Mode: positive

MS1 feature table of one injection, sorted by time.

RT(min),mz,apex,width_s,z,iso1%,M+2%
3.90,554.818,7.2e3,2,-,-,-
3.91,552.343,5.4e4,2,-,-,-
3.91,559.089,1.2e4,2,-,-,-
3.91,502.323,7.1e3,2,-,-,-
3.91,563.348,6.6e4,2,-,-,-
3.91,562.110,6.6e4,2,-,-,-
3.91,563.098,6.0e4,2,2,63,-
3.91,561.858,5.7e4,2,2,73,-
3.91,743.132,3.5e4,2,3,110,-
3.91,564.339,2.9e4,2,2,58,-
3.91,744.783,2.4e4,2,3,105,-
3.91,557.851,1.9e4,2,-,-,-
3.91,562.611,1.6e4,2,-,-,-
3.91,563.848,1.6e4,2,-,-,-
3.91,557.602,1.5e4,2,2,62,-
3.91,558.837,1.3e4,2,2,65,-
3.91,407.135,8.9e3,2,-,-,-
3.91,565.828,8.3e3,3,-,-,-
3.91,565.577,8.2e3,2,2,61,-
3.91,578.839,6.7e3,2,-,-,-
3.92,760.581,1.5e4,19,-,-,-
3.93,574.355,8.6e4,2,-,-,-
3.93,573.118,8.0e4,2,-,-,-
3.93,574.103,7.1e4,2,2,69,-
3.93,572.868,6.6e4,2,2,75,-
3.93,758.139,4.0e4,3,-,-,-
3.93,757.807,3.4e4,2,3,108,-
3.93,575.349,3.2e4,3,2,71,-
3.93,759.460,2.5e4,2,3,108,-
3.93,568.858,2.3e4,2,-,-,-
3.93,574.857,2.1e4,2,-,-,-
3.93,570.099,1.6e4,2,1,38,-
3.93,569.847,1.3e4,2,2,81,-
3.93,576.586,1.0e4,2,2,59,-
3.93,761.113,8.8e3,2,3,97,-
3.93,560.344,8.2e3,2,-,-,-
3.93,589.847,8.2e3,3,-,-,-
3.93,589.601,8.2e3,2,2,83,-
3.93,576.098,8.0e3,1,-,-,-
3.93,579.863,2.7e4,2,-,-,-
3.93,568.606,1.6e4,3,-,-,-
3.93,576.833,9.3e3,2,2,37,-
3.94,583.871,8.5e4,2,2,89,-
3.94,585.108,8.3e4,2,2,76,-
3.94,772.483,3.9e4,2,3,121,-
3.94,584.623,2.9e4,2,-,-,-
3.94,585.860,2.8e4,2,-,-,-
3.94,774.133,2.7e4,2,1,30,35
3.94,579.617,2.1e4,2,2,72,-
3.94,580.849,1.7e4,2,2,65,-
3.94,581.105,1.6e4,2,-,-,-
3.94,580.368,6.8e3,1,-,-,-
3.94,586.604,4.3e4,2,-,-,-
3.94,774.809,1.6e4,3,-,-,-
3.94,587.588,1.3e4,2,2,58,-
3.94,587.843,1.1e4,3,1,34,-
3.94,600.598,8.9e3,3,-,-,-
3.94,480.496,7.1e3,2,-,-,-
3.95,596.117,9.9e4,2,2,74,-
3.95,594.879,9.8e4,2,2,85,-
3.95,787.156,4.3e4,2,3,128,-
3.95,597.358,4.2e4,2,-,-,-
3.95,595.630,3.7e4,2,-,-,-
3.95,787.822,3.3e4,2,-,-,-
3.95,590.873,3.3e4,2,-,-,-
3.95,788.810,3.1e4,2,3,106,-
3.95,590.621,2.3e4,2,2,78,-
3.95,591.858,1.8e4,2,2,65,-
3.95,592.109,1.7e4,2,-,-,-
3.95,582.358,1.1e4,3,-,-,-
3.95,790.463,9.6e3,3,3,118,-
3.95,477.291,7.7e3,2,-,-,-
3.95,601.347,7.6e3,3,-,-,-
3.95,477.093,7.4e3,2,-,-,-
3.95,589.094,7.0e3,3,-,-,-
3.95,596.867,2.9e4,2,-,-,-
3.95,598.848,1.3e4,2,-,-,-
3.95,598.598,1.3e4,2,2,72,-
3.95,593.362,1.2e4,2,-,-,-
3.95,611.606,1.0e4,3,2,66,-
3.95,598.097,9.4e3,2,-,-,-
3.95,593.614,8.9e3,2,-,-,-
3.95,602.379,7.5e3,1,-,-,-
3.95,482.481,7.1e3,2,-,-,-
3.95,490.084,7.1e3,2,-,-,-
3.96,608.617,5.6e4,2,-,-,-
3.96,608.367,5.1e4,2,2,69,-
3.96,801.832,4.8e4,2,3,122,-
3.96,606.638,4.2e4,2,-,-,-
3.96,607.876,3.9e4,2,-,-,-
3.96,803.485,3.5e4,2,3,112,-
3.96,601.877,3.4e4,2,-,-,-
3.96,601.627,2.5e4,2,2,74,-
3.96,603.113,2.0e4,2,-,-,-
3.96,489.506,1.9e4,2,-,-,-
3.96,602.863,1.8e4,2,2,59,-
3.96,609.854,1.7e4,2,-,-,-
3.96,490.296,1.6e4,2,-,-,-
3.96,489.299,1.6e4,2,-,-,-
3.96,805.475,1.4e4,3,-,-,-
3.96,485.900,1.2e4,2,-,-,-
3.96,622.865,1.2e4,2,2,86,-
3.96,489.706,1.1e4,2,-,-,-
3.96,805.807,8.9e3,2,-,-,-
3.96,612.352,7.8e3,2,-,-,-
3.96,481.698,7.5e3,2,-,-,-
3.96,486.298,6.6e3,2,-,-,-
3.96,612.631,2.9e4,2,2,80,-
3.96,613.871,2.3e4,2,2,64,-
3.96,609.601,1.4e4,3,2,63,-
3.96,622.615,1.2e4,3,2,63,-
3.96,497.524,1.0e4,2,-,-,-
3.96,498.712,8.6e3,2,-,-,-
3.96,613.604,7.4e3,2,-,-,-
3.97,617.646,6.0e4,2,-,-,-
3.97,816.513,5.6e4,2,3,128,-
3.97,619.875,4.8e4,2,-,-,-
3.97,618.883,4.6e4,2,-,-,-
3.97,818.164,4.5e4,2,3,120,-
3.97,612.884,4.3e4,2,-,-,-
3.97,498.110,3.0e4,2,-,-,-
3.97,499.101,2.5e4,2,-,-,-
3.97,498.511,2.3e4,2,-,-,-
3.97,614.121,2.3e4,2,-,-,-
3.97,620.116,1.6e4,2,2,115,-
3.97,819.815,1.4e4,2,3,127,-
3.97,498.886,1.2e4,2,-,-,-
3.97,497.907,1.1e4,2,-,-,-
3.97,494.118,9.0e3,2,-,-,-
3.97,493.717,8.9e3,2,-,-,-
3.97,496.101,7.3e3,2,-,-,-
3.97,506.916,5.1e4,2,-,-,-
3.97,508.108,3.5e4,2,-,-,-
3.97,498.310,3.4e4,2,-,-,-
3.97,506.125,3.3e4,2,-,-,-
3.97,508.310,2.6e4,2,-,-,-
3.97,624.867,2.3e4,2,-,-,-
3.97,505.922,2.3e4,2,-,-,-
3.97,503.511,2.3e4,2,-,-,-
3.97,506.329,2.0e4,2,-,-,-
3.97,620.859,1.8e4,2,-,-,-
3.97,494.907,1.7e4,2,-,-,-
3.97,507.517,1.4e4,2,-,-,-
3.97,633.620,1.4e4,3,-,-,-
3.97,493.917,1.3e4,2,-,-,-
3.97,615.625,1.2e4,2,-,-,-
3.97,495.101,1.2e4,2,-,-,-
3.97,495.902,1.1e4,2,-,-,-
3.97,611.104,9.0e3,2,-,-,-
3.97,821.467,8.7e3,2,3,89,-
3.97,624.613,7.7e3,2,-,-,-
3.97,825.847,6.8e3,2,-,-,-
3.98,630.630,8.1e4,1,-,-,-
3.98,831.184,7.4e4,2,3,121,-
3.98,628.649,6.8e4,2,-,-,-
3.98,629.890,5.6e4,2,-,-,-
3.98,507.119,5.1e4,2,-,-,-
3.98,832.838,4.9e4,2,3,130,-
3.98,507.912,3.8e4,2,-,-,-
3.98,623.640,3.5e4,2,2,77,-
3.98,515.136,3.2e4,2,-,-,-
3.98,507.315,3.0e4,3,-,-,-
3.98,503.708,2.7e4,3,-,-,-
3.98,502.724,2.5e4,2,-,-,-
3.98,635.872,2.4e4,2,-,-,-
3.98,834.489,2.3e4,2,3,92,-
3.98,631.616,2.2e4,2,2,75,-
3.98,625.126,2.2e4,2,-,-,-
3.98,615.377,1.9e4,2,-,-,-
3.98,508.895,1.8e4,2,-,-,-
3.98,504.708,1.7e4,2,-,-,-
3.98,502.520,1.3e4,2,-,-,-
3.98,507.691,1.2e4,2,-,-,-
3.98,634.367,1.1e4,1,-,-,-
3.98,622.363,9.8e3,2,-,-,-
3.98,503.288,8.5e3,2,-,-,-
3.98,520.702,8.2e3,1,-,-,-
3.98,508.691,8.1e3,1,-,-,-
3.98,504.116,7.6e3,1,-,-,-
3.98,504.288,6.8e3,2,-,-,-
3.98,629.141,1.0e5,2,-,-,-
3.98,845.859,7.9e4,2,3,130,-
3.98,639.654,7.8e4,2,-,-,-
3.98,515.720,7.1e4,2,-,-,-
3.98,640.897,6.6e4,2,-,-,-
3.98,634.900,5.9e4,2,-,-,-
3.98,847.510,5.9e4,2,3,131,-
3.98,514.932,5.2e4,2,-,-,-
3.98,634.644,4.3e4,2,2,86,-
3.98,517.114,4.0e4,2,-,-,-
3.98,514.731,3.8e4,2,-,-,-
3.98,511.525,3.4e4,2,-,-,-
3.98,512.312,3.3e4,2,-,-,-
3.98,512.719,2.9e4,2,-,-,-
3.98,631.868,2.3e4,2,-,-,-
3.98,516.323,2.3e4,2,-,-,-
3.98,511.727,1.9e4,2,-,-,-
3.98,644.627,1.9e4,3,-,-,-
3.98,509.104,1.7e4,2,-,-,-
3.98,836.136,1.6e4,2,3,101,-
3.98,642.374,1.5e4,2,-,-,-
3.98,645.372,1.4e4,2,-,-,-
3.98,635.613,1.1e4,2,-,-,-
3.98,515.334,1.1e4,2,-,-,-
3.98,631.370,1.1e4,2,-,-,-
3.98,836.797,1.0e4,2,-,-,-
3.99,515.921,8.2e4,2,-,-,-
3.99,641.385,7.8e4,2,2,84,-
3.99,516.121,4.8e4,2,-,-,-
3.99,512.515,4.2e4,2,-,-,-
3.99,626.382,2.8e4,4,-,-,-
3.99,517.900,2.8e4,2,1,36,-
3.99,849.161,2.6e4,2,3,108,-
3.99,850.808,2.4e4,2,3,121,-
3.99,642.872,2.4e4,2,1,57,65
3.99,517.700,2.3e4,2,1,47,-
3.99,642.127,2.0e4,2,2,121,-
3.99,516.496,1.8e4,2,-,-,-
3.99,633.119,1.8e4,3,-,-,-
3.99,644.372,1.7e4,2,2,88,-
3.99,515.519,1.7e4,2,-,-,-
3.99,633.371,1.7e4,2,-,-,-
3.99,518.099,1.5e4,2,-,-,-
3.99,517.498,1.2e4,2,-,-,-
3.99,520.899,1.2e4,2,-,-,-
3.99,786.597,9.8e3,14,-,-,-
3.99,646.620,9.8e3,1,-,-,-
3.99,851.805,8.8e3,1,-,-,-
3.99,518.299,8.0e3,2,-,-,-
3.99,860.530,9.5e4,3,3,136,-
3.99,650.664,8.9e4,2,-,-,-
3.99,523.736,8.3e4,2,-,-,-
3.99,524.925,8.1e4,2,-,-,-
3.99,862.186,7.5e4,2,3,132,-
3.99,525.519,7.0e4,3,-,-,-
3.99,651.904,6.7e4,2,-,-,-
3.99,523.536,6.2e4,2,-,-,-
3.99,523.940,5.5e4,2,-,-,-
3.99,521.323,5.4e4,2,-,-,-
3.99,521.119,4.3e4,2,-,-,-
3.99,645.650,4.2e4,2,-,-,-
3.99,525.130,3.5e4,2,-,-,-
3.99,647.128,3.3e4,1,1,62,-
3.99,521.522,3.2e4,2,-,-,-
3.99,863.843,3.1e4,1,3,135,-
3.99,520.530,2.3e4,2,-,-,-
3.99,526.906,2.2e4,2,-,-,-
3.99,524.138,2.2e4,2,-,-,-
3.99,637.638,2.1e4,2,-,-,-
3.99,529.707,1.8e4,2,-,-,-
3.99,526.303,1.6e4,2,-,-,-
3.99,527.103,1.2e4,2,-,-,-
3.99,521.901,1.2e4,2,-,-,-
3.99,528.109,1.2e4,2,-,-,-
3.99,521.724,1.2e4,1,-,-,-
3.99,528.702,1.0e4,1,-,-,-
4.00,652.393,8.6e4,1,2,81,-
4.00,645.900,6.1e4,3,-,-,-
4.00,520.331,5.0e4,2,-,-,-
4.00,656.655,4.5e4,2,2,97,-
4.00,653.881,3.6e4,2,1,53,50
4.00,532.944,3.6e4,2,-,-,-
4.00,535.711,3.3e4,2,-,-,-
4.00,865.491,3.2e4,2,3,120,-
4.00,646.878,3.1e4,2,2,64,-
4.00,653.630,3.0e4,2,2,63,-
4.00,637.390,2.8e4,2,-,-,-
4.00,520.128,2.6e4,2,-,-,-
4.00,648.648,2.5e4,2,-,-,-
4.00,525.301,2.2e4,2,-,-,-
4.00,547.114,2.1e4,1,-,-,-
4.00,653.379,1.2e4,1,-,-,-
4.00,531.509,1.0e4,1,-,-,-
4.00,869.880,1.0e4,1,-,-,-
4.00,536.105,8.2e3,1,-,-,-
4.00,532.746,9.4e4,2,-,-,-
4.00,532.340,9.1e4,2,-,-,-
4.00,662.906,8.5e4,2,2,102,-
4.00,876.860,8.1e4,2,3,132,-
4.00,656.911,7.8e4,2,-,-,-
4.00,537.944,6.7e4,2,-,-,-
4.00,529.135,6.1e4,2,-,-,-
4.00,533.937,6.0e4,2,-,-,-
4.00,529.925,5.5e4,2,-,-,-
4.00,876.206,5.2e4,2,-,-,-
4.00,535.514,5.0e4,1,-,-,-
4.00,535.309,4.7e4,3,1,41,-
4.00,666.135,4.3e4,2,2,60,-
4.00,529.340,4.1e4,2,-,-,-
4.00,528.936,4.0e4,2,-,-,-
4.00,880.161,4.0e4,1,3,112,-
4.00,878.515,3.7e4,2,-,-,-
4.00,668.166,3.7e4,2,-,-,-
4.00,664.885,3.5e4,2,-,-,-
4.00,666.388,3.5e4,3,1,52,-
4.00,664.636,3.4e4,2,2,83,-
4.00,655.131,3.1e4,3,2,63,-
4.00,658.403,2.9e4,1,-,-,-
4.00,879.185,2.8e4,2,-,-,-
4.00,538.514,2.7e4,2,1,53,49
4.00,655.378,2.5e4,2,1,60,-
4.00,545.927,2.3e4,1,-,-,-
4.00,535.110,2.2e4,2,-,-,-
4.00,881.168,1.9e4,1,-,-,-
4.00,677.897,1.8e4,2,2,83,-
4.00,535.910,1.6e4,1,-,-,-
4.00,540.313,1.5e4,2,-,-,-
4.00,884.889,1.3e4,1,-,-,-
4.00,532.106,1.3e4,2,-,-,-
4.00,527.505,1.1e4,2,-,-,-
4.01,538.932,9.5e4,2,-,-,-
4.01,673.919,9.0e4,2,-,-,-
4.01,891.536,8.7e4,2,1,46,-
4.01,674.910,8.3e4,2,-,-,-
4.01,892.198,7.9e4,2,-,-,-
4.01,542.739,7.4e4,2,-,-,-
4.01,541.748,6.1e4,2,-,-,-
4.01,539.131,6.0e4,2,-,-,-
4.01,677.143,5.1e4,3,2,65,-
4.01,893.516,4.1e4,2,-,-,-
4.01,894.835,4.0e4,2,3,132,-
4.01,544.513,3.7e4,2,-,-,-
4.01,542.914,3.4e4,2,-,-,-
4.01,668.894,3.2e4,2,-,-,-
4.01,893.859,2.8e4,2,-,-,-
4.01,665.883,2.5e4,2,-,-,-
4.01,543.915,2.4e4,2,-,-,-
4.01,544.714,2.2e4,2,-,-,-
4.01,540.712,1.7e4,2,-,-,-
4.02,684.919,9.2e4,2,-,-,-
4.02,906.212,8.2e4,2,3,125,-
4.02,551.545,7.9e4,2,-,-,-
4.02,547.535,7.4e4,2,-,-,-
4.02,547.939,7.4e4,2,1,53,-
4.02,546.547,5.7e4,2,-,-,-
4.02,679.176,5.0e4,2,-,-,-
4.02,552.539,4.7e4,2,-,-,-
4.02,680.150,4.6e4,2,-,-,-
4.02,908.197,4.0e4,2,-,-,-
4.02,677.399,3.9e4,2,1,38,-
4.02,675.643,3.9e4,2,2,79,-
4.02,686.153,3.8e4,2,2,119,-
4.02,679.899,3.8e4,2,2,91,-
4.02,544.112,3.4e4,2,-,-,-
4.02,909.513,3.2e4,2,3,148,-
4.02,676.888,2.8e4,2,-,-,-
4.02,547.315,2.7e4,2,-,-,-
4.02,555.122,2.4e4,2,-,-,-
4.02,540.910,1.8e4,2,-,-,-
4.03,689.930,9.4e4,2,-,-,-
4.03,555.551,9.3e4,2,-,-,-
4.03,556.342,9.2e4,1,-,-,-
4.03,920.887,8.8e4,2,3,133,-
4.03,559.357,8.4e4,2,-,-,-
4.03,555.350,7.0e4,1,-,-,-
4.03,688.148,6.6e4,3,2,62,-
4.03,552.920,6.3e4,2,1,53,-
4.03,689.673,6.2e4,2,-,-,-
4.03,688.403,5.2e4,3,1,36,-
4.03,924.516,4.8e4,2,-,-,-
4.03,686.901,4.7e4,2,-,-,-
4.03,691.155,4.5e4,2,-,-,-
4.03,553.320,4.4e4,2,-,-,-
4.03,679.423,4.1e4,3,-,-,-
4.03,922.868,3.9e4,1,-,-,-
4.03,690.902,3.8e4,2,-,-,-
4.03,552.719,3.3e4,2,-,-,-
4.03,562.323,3.3e4,1,-,-,-
4.03,556.120,3.1e4,2,-,-,-
4.03,549.519,2.9e4,2,-,-,-
4.03,699.908,2.6e4,2,-,-,-
4.03,686.402,2.6e4,2,-,-,-
4.03,565.725,2.6e4,2,-,-,-
4.03,553.517,2.6e4,2,-,-,-
4.03,557.118,2.3e4,2,-,-,-
4.03,548.315,2.1e4,2,-,-,-
4.03,549.715,2.0e4,2,-,-,-
4.03,549.318,1.7e4,2,-,-,-
4.03,690.653,1.4e4,2,-,-,-
4.03,561.934,9.2e4,2,-,-,-
4.03,699.152,6.6e4,2,2,62,-
4.03,561.722,6.3e4,2,1,54,50
4.03,562.125,5.9e4,2,-,-,-
4.03,697.906,5.6e4,2,-,-,-
4.03,557.322,5.4e4,2,1,50,-
4.03,560.525,5.3e4,2,-,-,-
4.03,697.657,5.3e4,2,2,78,-
4.03,550.747,4.7e4,3,-,-,-
4.03,702.162,4.7e4,2,-,-,-
4.03,572.731,4.3e4,2,-,-,-
4.03,702.412,4.1e4,2,-,-,-
4.03,572.332,4.0e4,1,-,-,-
4.03,564.927,4.0e4,2,-,-,-
4.03,572.532,3.9e4,2,-,-,-
4.03,692.156,3.6e4,2,-,-,-
4.03,563.926,3.5e4,2,-,-,-
4.03,938.860,3.3e4,2,3,139,-
4.03,566.728,2.7e4,2,-,-,-
4.03,923.200,2.7e4,2,-,-,-
4.03,697.409,2.5e4,1,-,-,-
